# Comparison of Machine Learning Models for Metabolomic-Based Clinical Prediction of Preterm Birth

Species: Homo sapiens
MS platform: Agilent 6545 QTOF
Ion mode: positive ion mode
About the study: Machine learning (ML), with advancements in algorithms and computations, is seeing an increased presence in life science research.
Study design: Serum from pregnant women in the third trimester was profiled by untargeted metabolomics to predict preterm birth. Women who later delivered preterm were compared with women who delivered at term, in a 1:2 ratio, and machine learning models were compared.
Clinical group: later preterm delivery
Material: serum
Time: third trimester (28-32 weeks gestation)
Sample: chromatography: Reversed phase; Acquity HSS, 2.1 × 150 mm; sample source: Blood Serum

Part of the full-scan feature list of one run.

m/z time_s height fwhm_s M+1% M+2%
456.352 511 4.5e2 8 - -
461.307 511 2.2e3 9 - -
489.302 511 1.0e3 6 28 -
277.141 512 3.6e2 3 - -
231.135 512 1.4e3 4 - -
122.096 512 6.8e2 5 - -
125.986 513 1.1e3 103 - -
462.311 513 4.8e2 10 - -
121.088 513 4.5e2 2 - -
305.208 513 2.3e3 8 22 -
269.208 514 1.0e3 4 - -
219.897 514 4.0e2 22 - -
451.163 514 4.0e2 8 - -
321.167 515 5.9e2 4 - -
186.186 515 5.8e2 7 - -
99.003 515 3.7e2 14 - -
107.950 515 1.4e3 120 - -
249.146 515 7.0e2 4 - -
473.145 515 5.1e2 8 - -
86.517 515 4.5e2 11 - -
233.151 515 4.2e2 6 - -
335.181 515 3.9e2 14 - -
135.945 516 9.0e2 105 - -
415.210 516 3.8e2 2 - -
615.380 517 4.0e2 8 - -
69.994 517 3.7e2 2 - -
491.299 517 4.0e2 10 - -
412.324 517 3.4e2 4 - -
308.125 518 3.8e2 3 - -
469.287 518 4.0e2 8 - -
447.274 519 5.5e2 12 - -
327.007 519 4.8e2 6 - -
142.976 519 3.4e2 8 - -
348.989 519 1.5e3 6 - -
350.986 519 1.3e3 5 - -
329.004 519 4.6e2 6 - -
98.984 519 4.6e2 7 - -
417.223 519 3.9e2 2 - -
352.983 519 3.8e2 4 - -
239.125 519 3.4e2 3 - -
373.255 520 1.5e3 6 - -
289.177 520 5.6e2 4 - -
261.145 520 5.3e2 4 - -
307.223 520 4.7e2 10 - -
212.200 520 3.4e2 1 - -
319.187 520 3.9e2 6 - -
269.172 521 3.4e2 5 - -
255.195 521 4.6e2 7 - -
92.503 521 3.8e2 8 - -
549.343 522 4.4e2 10 - -
571.354 522 4.0e2 14 - -
289.201 522 1.6e3 4 17 -
345.202 522 5.0e2 4 - -
403.248 523 8.6e2 10 - -
517.275 523 4.1e2 2 - -
200.106 523 3.8e2 2 - -
333.202 523 3.5e2 4 - -
361.257 523 6.2e2 4 - -
258.279 523 5.2e2 10 - -
343.247 523 5.9e2 4 - -
664.422 524 6.9e2 6 - -
363.177 524 1.3e3 4 - -
324.217 524 5.0e2 3 - -
403.749 524 4.4e2 8 - -
143.958 524 3.5e2 18 - -
235.166 525 1.1e3 9 - -
195.583 525 9.3e2 3 - -
304.299 525 6.4e2 4 - -
179.106 525 5.1e2 3 - -
527.328 525 4.9e2 12 - -
425.260 525 6.3e2 16 48 -
309.159 526 2.3e3 4 23 -
400.770 526 4.1e2 4 - -
381.737 526 3.5e2 6 - -
329.229 527 1.4e3 5 - -
237.146 527 8.0e2 4 - -
120.980 528 3.5e2 7 - -
386.252 528 4.6e2 2 - -
351.215 528 4.3e2 6 - -
739.479 528 4.0e2 11 - -
505.316 528 4.1e2 10 - -
407.182 529 5.3e2 4 - -
295.153 529 4.6e2 4 - -
426.299 529 4.3e2 4 - -
616.461 529 3.8e2 6 - -
381.234 529 7.3e2 12 - -
357.203 529 7.1e2 4 - -
431.260 529 5.1e2 4 - -
695.453 530 8.2e2 11 - -
468.307 530 4.7e2 3 - -
453.245 530 4.0e2 3 - -
163.586 530 9.4e2 3 - -
279.156 530 3.6e2 8 - -
291.192 530 4.3e2 5 - -
233.587 531 1.4e3 3 27 -
319.187 531 9.4e2 10 - -
432.250 531 6.7e2 4 - -
254.101 531 6.1e2 4 - -
404.218 531 5.5e2 4 - -
795.357 531 4.8e2 2 - -
172.169 531 1.5e3 4 - -
181.076 531 6.7e2 3 - -
425.147 531 6.3e2 3 - -
285.107 531 3.7e2 3 - -
160.562 532 9.4e2 3 - -
69.994 532 3.9e2 5 - -
142.976 532 3.8e2 5 - -
651.427 533 1.4e3 11 - -
652.431 534 4.2e2 11 - -
143.958 534 3.5e2 6 - -
267.192 535 5.8e2 4 - -
317.171 535 3.8e2 4 - -
413.265 535 3.7e2 3 - -
249.183 535 3.6e2 5 - -
251.198 535 1.5e3 5 - -
325.161 535 5.1e2 8 - -
296.161 535 4.8e2 4 - -
375.213 535 4.0e2 2 - -
363.177 535 3.6e2 5 - -
409.217 535 3.4e2 2 - -
247.167 536 1.9e3 5 20 -
607.401 536 1.7e3 10 - -
157.083 536 7.4e2 105 - -
341.156 536 5.6e2 4 - -
285.107 536 4.3e2 2 - -
248.071 536 4.1e2 3 - -
291.192 536 3.8e2 3 - -
279.212 536 3.6e2 5 - -
140.068 536 1.2e3 5 - -
281.208 536 9.7e2 4 - -
323.146 536 7.8e2 4 - -
351.177 536 4.7e2 5 - -
90.976 536 4.3e2 3 - -
297.110 536 4.3e2 4 - -
357.202 536 3.6e2 4 - -
271.086 537 1.4e3 4 - -
215.095 537 8.0e2 4 - -
285.145 537 5.7e2 3 - -
411.204 537 4.2e2 3 - -
203.102 537 4.2e2 2 - -
238.111 537 3.9e2 4 - -
278.208 537 2.1e3 5 - -
380.255 537 5.1e2 6 - -
293.172 537 3.9e2 8 - -
333.167 537 3.9e2 2 - -
243.091 537 3.6e2 3 - -
602.445 537 3.6e2 10 - -
237.146 537 3.5e2 3 - -
241.177 537 1.7e3 4 - -
425.213 537 1.2e3 3 - -
303.192 538 4.0e2 6 - -
520.822 538 3.6e2 7 - -
645.322 538 3.6e2 2 - -
209.189 538 9.4e2 4 - -
191.179 539 4.7e2 4 - -
395.230 539 8.1e2 3 - -
281.138 539 4.1e2 3 - -
473.263 539 3.8e2 3 - -
494.252 540 1.1e3 3 30 -
234.149 540 6.8e2 3 - -
330.336 540 5.2e2 5 - -
135.080 540 5.2e2 2 - -
235.166 540 3.8e2 8 - -
227.083 540 7.6e2 4 - -
542.332 540 4.8e2 13 - -
112.966 540 4.3e2 74 - -
119.086 540 1.3e3 4 - -
514.315 540 1.0e3 4 36 -
608.404 540 5.1e2 11 - -
520.321 541 5.8e2 15 - -
563.375 541 2.3e3 10 - -
295.189 541 1.0e3 4 - -
253.631 541 9.3e2 5 - -
498.308 541 7.5e2 11 - -
187.586 541 5.4e2 3 - -
490.289 542 1.2e3 4 - -
558.419 542 4.4e2 12 - -
564.378 542 6.7e2 9 - -
255.193 542 6.0e2 5 - -
323.157 542 4.1e2 3 - -
92.503 542 4.1e2 21 - -
297.240 542 4.6e2 4 - -
498.809 542 3.9e2 10 - -
310.235 542 3.5e2 2 - -
473.817 543 5.5e2 11 - -
69.994 543 4.6e2 9 - -
176.143 543 1.5e3 5 - -
186.186 543 4.3e2 4 - -
239.162 543 5.0e2 4 - -
495.830 543 3.6e2 11 - -
473.145 544 6.7e2 9 - -
451.163 544 5.4e2 10 - -
476.295 544 1.1e3 11 48 -
290.208 545 4.3e2 3 - -
121.089 545 3.4e2 4 - -
619.401 545 6.7e2 8 - -
335.218 545 5.2e2 16 - -
105.954 546 3.9e2 30 - -
547.344 546 9.0e2 7 - -
275.161 546 6.4e2 6 - -
